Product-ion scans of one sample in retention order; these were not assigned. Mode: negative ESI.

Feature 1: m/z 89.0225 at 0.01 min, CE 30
59.0121 <0.01>
60.9913 <0.33>
71.0118 <0.03>
87.0068 <0.01>
89.0225 <1.00>

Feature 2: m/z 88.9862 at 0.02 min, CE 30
59.0119 <0.05>
60.9913 <1.00>
71.0119 <0.10>
87.0066 <0.05>
88.9861 <0.65>

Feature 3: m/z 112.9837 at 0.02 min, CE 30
68.9939 <1.00>
69.0328 <0.07>
85.0276 <0.05>

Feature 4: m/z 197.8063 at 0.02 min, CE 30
103.9182 <0.03>
141.9107 <0.02>
153.8981 <0.02>
160.8403 <0.33>
162.8373 <0.86>
197.8063 <1.00>

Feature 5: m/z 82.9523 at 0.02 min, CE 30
66.9574 <0.04>
82.9523 <1.00>

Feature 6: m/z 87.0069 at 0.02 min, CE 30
59.0119 <0.05>
71.0232 <0.02>
71.0281 <0.01>
87.0069 <1.00>

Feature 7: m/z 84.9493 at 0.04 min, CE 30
68.9545 <0.03>
84.9493 <1.00>

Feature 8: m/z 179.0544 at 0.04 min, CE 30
61.9866 <0.04>
92.9181 <1.00>
93.9184 <0.03>
136.9080 <0.74>
137.9079 <0.04>
143.8635 <0.03>
153.9213 <0.02>

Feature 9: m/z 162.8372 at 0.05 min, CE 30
59.0119 <0.01>
61.9866 <0.16>
74.9521 <0.01>
85.0275 <0.01>
85.9183 <0.01>
87.9234 <0.01>
89.9237 <0.01>
93.0325 <0.03>
103.9182 <0.03>
116.9194 <0.01>
118.9411 <0.01>
119.0483 <0.08>
119.9372 <0.01>
120.0432 <0.02>
121.0389 <0.01>
123.9443 <0.01>
125.8712 <0.03>
127.8684 <0.05>
136.0387 <0.04>
147.0440 <0.01>
157.8619 <0.01>
159.8582 <0.04>
162.8373 <1.00>

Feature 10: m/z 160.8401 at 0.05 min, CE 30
57.0328 <0.01>
59.0121 <0.15>
61.9864 <0.01>
70.0098 <0.01>
71.0121 <0.08>
73.0277 <0.14>
75.0068 <0.01>
81.0326 <0.02>
83.0119 <0.03>
85.0276 <0.15>
87.0071 <0.04>
87.9235 <0.01>
89.0224 <0.06>
97.0275 <0.01>
99.0431 <0.01>
101.0225 <0.01>
103.9183 <0.05>
104.9261 <0.01>
106.9422 <0.01>
113.0223 <0.03>
115.9187 <0.04>
118.0278 <0.03>
125.8714 <0.08>
131.0330 <0.11>
134.0453 <0.01>
143.8633 <0.08>
157.8611 <0.05>
160.8403 <1.00>

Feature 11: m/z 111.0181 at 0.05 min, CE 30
67.0171 <0.01>
68.0122 <0.01>
83.0122 <0.01>
84.0433 <0.01>
111.0181 <1.00>

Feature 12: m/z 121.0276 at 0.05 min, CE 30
66.0330 <0.01>
93.0329 <0.01>
94.0279 <0.21>
108.0196 <0.01>
121.0276 <1.00>

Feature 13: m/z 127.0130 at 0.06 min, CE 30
82.0278 <0.28>
83.0482 <0.07>
84.0436 <0.06>
86.0226 <0.04>
96.9558 <0.04>
127.0130 <1.00>

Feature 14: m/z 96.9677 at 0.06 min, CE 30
78.9572 <1.00>
79.9555 <0.03>
96.9675 <0.19>

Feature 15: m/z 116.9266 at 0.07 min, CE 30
59.0120 <0.02>
71.0483 <0.01>
72.0072 <0.02>
73.0277 <0.49>
74.0229 <0.03>
74.0309 <0.02>
99.0068 <0.04>
99.9239 <0.14>
100.9241 <0.01>
116.9266 <1.00>

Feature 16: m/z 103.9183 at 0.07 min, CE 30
59.0121 <0.03>
71.0249 <0.01>
72.9914 <0.09>
75.0070 <0.09>
87.9234 <0.03>
103.9183 <1.00>

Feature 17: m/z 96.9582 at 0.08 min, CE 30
78.9572 <1.00>
96.9582 <0.71>

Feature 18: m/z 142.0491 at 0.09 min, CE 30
66.9820 <0.05>
72.9204 <0.04>
86.0231 <0.04>
95.9373 <0.04>
99.0428 <0.17>
125.0590 <0.04>
142.0491 <1.00>

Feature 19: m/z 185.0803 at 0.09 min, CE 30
59.0120 <0.02>
61.9866 <0.25>
78.9572 <0.05>
87.9235 <0.02>
97.0639 <0.03>
99.9239 <0.09>
115.9190 <0.05>
116.9264 <0.04>
122.8923 <0.19>
125.0953 <0.53>
125.8712 <0.14>
126.0986 <0.03>
141.8663 <1.00>
142.8960 <0.02>
143.8974 <0.03>
143.9241 <0.04>
157.8612 <0.08>
159.8769 <0.63>

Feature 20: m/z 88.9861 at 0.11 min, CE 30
59.0120 <0.04>
60.9913 <1.00>
71.0119 <0.13>
87.0069 <0.04>
88.9861 <0.57>

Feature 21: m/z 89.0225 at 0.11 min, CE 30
59.0119 <0.01>
60.9913 <0.32>
71.0121 <0.01>
87.0070 <0.02>
89.0225 <1.00>

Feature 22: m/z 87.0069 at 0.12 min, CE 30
56.5332 <0.02>
59.0120 <0.04>
69.3916 <0.08>
72.5957 <0.02>
80.1197 <0.02>
80.3550 <0.02>
87.0069 <1.00>

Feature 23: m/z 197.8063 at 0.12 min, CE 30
61.9866 <0.08>
103.9183 <0.10>
122.8922 <0.03>
123.9001 <0.04>
141.9107 <0.10>
153.8981 <0.09>
160.8403 <0.32>
162.8373 <0.83>
197.8064 <1.00>

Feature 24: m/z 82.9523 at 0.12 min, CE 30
66.9574 <0.04>
82.9523 <1.00>

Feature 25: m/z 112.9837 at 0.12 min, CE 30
68.9939 <1.00>
69.0327 <0.19>
71.0118 <0.03>
85.0277 <0.15>
112.9837 <0.07>

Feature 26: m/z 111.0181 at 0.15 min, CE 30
67.0172 <0.02>
68.0122 <0.02>
70.0102 <0.02>
71.9794 <0.01>
83.0118 <0.02>
83.0485 <0.01>
84.0435 <0.01>
111.0181 <1.00>

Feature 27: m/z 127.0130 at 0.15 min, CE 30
82.0279 <0.18>
83.0485 <0.08>
84.0436 <0.07>
86.0225 <0.04>
127.0129 <1.00>

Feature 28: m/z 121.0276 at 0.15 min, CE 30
66.0331 <0.01>
68.9235 <0.01>
93.0329 <0.01>
94.0280 <0.21>
108.0197 <0.01>
121.0276 <1.00>

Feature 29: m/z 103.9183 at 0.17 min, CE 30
59.0120 <0.04>
72.9913 <0.08>
75.0069 <0.07>
87.9234 <0.02>
103.9183 <1.00>

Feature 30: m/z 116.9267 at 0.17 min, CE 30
59.0121 <0.02>
71.0484 <0.01>
72.0072 <0.01>
73.0277 <0.48>
74.0229 <0.02>
74.0311 <0.01>
99.0070 <0.05>
99.9239 <0.13>
100.9239 <0.01>
116.9267 <1.00>

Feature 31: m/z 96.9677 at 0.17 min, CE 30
78.9572 <1.00>
79.9556 <0.02>
96.9675 <0.18>

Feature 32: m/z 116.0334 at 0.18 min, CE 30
59.0120 <0.04>
71.0482 <0.03>
72.0436 <0.04>
73.0277 <1.00>
74.0228 <0.06>
88.0385 <0.03>
98.0229 <0.05>
99.0069 <0.08>
99.9239 <0.30>
116.0333 <0.12>

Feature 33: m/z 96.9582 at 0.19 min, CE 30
78.9572 <1.00>
96.9582 <0.62>

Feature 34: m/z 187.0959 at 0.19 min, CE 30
59.0119 <0.02>
61.9866 <0.27>
78.9572 <0.06>
87.9232 <0.04>
97.0638 <0.03>
99.9238 <0.11>
115.9190 <0.07>
116.9268 <0.04>
122.8923 <0.21>
123.9442 <0.03>
125.0953 <0.69>
125.8712 <0.15>
126.0984 <0.04>
141.8662 <1.00>
143.8967 <0.05>
143.9241 <0.04>
157.8611 <0.10>
158.8912 <0.03>
159.8770 <0.58>
169.0851 <0.03>
187.0958 <0.58>

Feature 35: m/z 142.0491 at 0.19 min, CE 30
71.0232 <0.05>
78.0942 <0.04>
99.0433 <0.09>
115.0381 <0.07>
130.8525 <0.05>
142.0489 <1.00>

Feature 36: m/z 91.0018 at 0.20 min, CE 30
62.9955 <1.00>
65.0129 <0.65>

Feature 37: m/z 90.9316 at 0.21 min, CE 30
62.9955 <0.01>
65.0126 <0.01>
90.9317 <1.00>

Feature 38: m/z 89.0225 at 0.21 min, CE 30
59.0121 <0.01>
60.9913 <0.28>
71.0119 <0.03>
87.0069 <0.03>
89.0225 <1.00>

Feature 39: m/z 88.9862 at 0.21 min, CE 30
59.0120 <0.03>
60.9913 <1.00>
71.0120 <0.12>
87.0068 <0.09>
88.9862 <0.57>

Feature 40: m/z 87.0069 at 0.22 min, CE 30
59.0119 <0.07>
64.1598 <0.01>
69.3903 <0.07>
69.9038 <0.02>
81.2120 <0.02>
84.3653 <0.01>
84.6918 <0.01>
87.0069 <1.00>

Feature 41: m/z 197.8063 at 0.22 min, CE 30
61.9866 <0.15>
103.9183 <0.25>
122.8924 <0.05>
123.9001 <0.07>
141.9107 <0.19>
153.8981 <0.14>
154.9040 <0.04>
160.8402 <0.32>
162.8373 <0.87>
169.9053 <0.04>
197.8063 <1.00>

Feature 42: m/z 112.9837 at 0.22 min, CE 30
68.9939 <1.00>
69.0328 <0.15>
85.0276 <0.11>
112.9835 <0.05>

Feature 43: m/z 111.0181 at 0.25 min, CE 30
67.0284 <0.02>
68.0125 <0.02>
70.0279 <0.01>
83.0119 <0.01>
111.0181 <1.00>

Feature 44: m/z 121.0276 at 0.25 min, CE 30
94.0280 <0.20>
108.0196 <0.01>
121.0276 <1.00>

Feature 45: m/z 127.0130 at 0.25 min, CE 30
82.0278 <0.16>
84.0436 <0.17>
99.0433 <0.04>
127.0130 <1.00>

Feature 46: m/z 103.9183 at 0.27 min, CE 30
59.0120 <0.03>
72.9913 <0.06>
75.0069 <0.06>
87.9234 <0.02>
103.9183 <1.00>

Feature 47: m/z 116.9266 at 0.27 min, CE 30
59.0121 <0.02>
71.0485 <0.01>
72.0073 <0.01>
73.0277 <0.42>
74.0230 <0.02>
74.0309 <0.01>
99.0068 <0.04>
99.9239 <0.13>
100.9241 <0.02>
116.9267 <1.00>

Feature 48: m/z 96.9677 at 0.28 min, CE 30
78.9572 <1.00>
96.9676 <0.17>

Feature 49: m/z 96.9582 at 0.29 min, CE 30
78.9572 <1.00>
79.9555 <0.02>
96.9582 <0.61>

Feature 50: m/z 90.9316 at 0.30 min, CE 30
65.0127 <0.01>
90.9316 <1.00>

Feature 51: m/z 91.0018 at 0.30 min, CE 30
62.9955 <1.00>
65.0127 <0.38>

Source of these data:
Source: Homo sapiens
Strain: RKO
Method: negative mode, HSS T3 reversed phase
Time: 72 h pyruvate deprivation
Genotype: wild type (negative control shRNA)
Material: colorectal cancer cells
Treatment: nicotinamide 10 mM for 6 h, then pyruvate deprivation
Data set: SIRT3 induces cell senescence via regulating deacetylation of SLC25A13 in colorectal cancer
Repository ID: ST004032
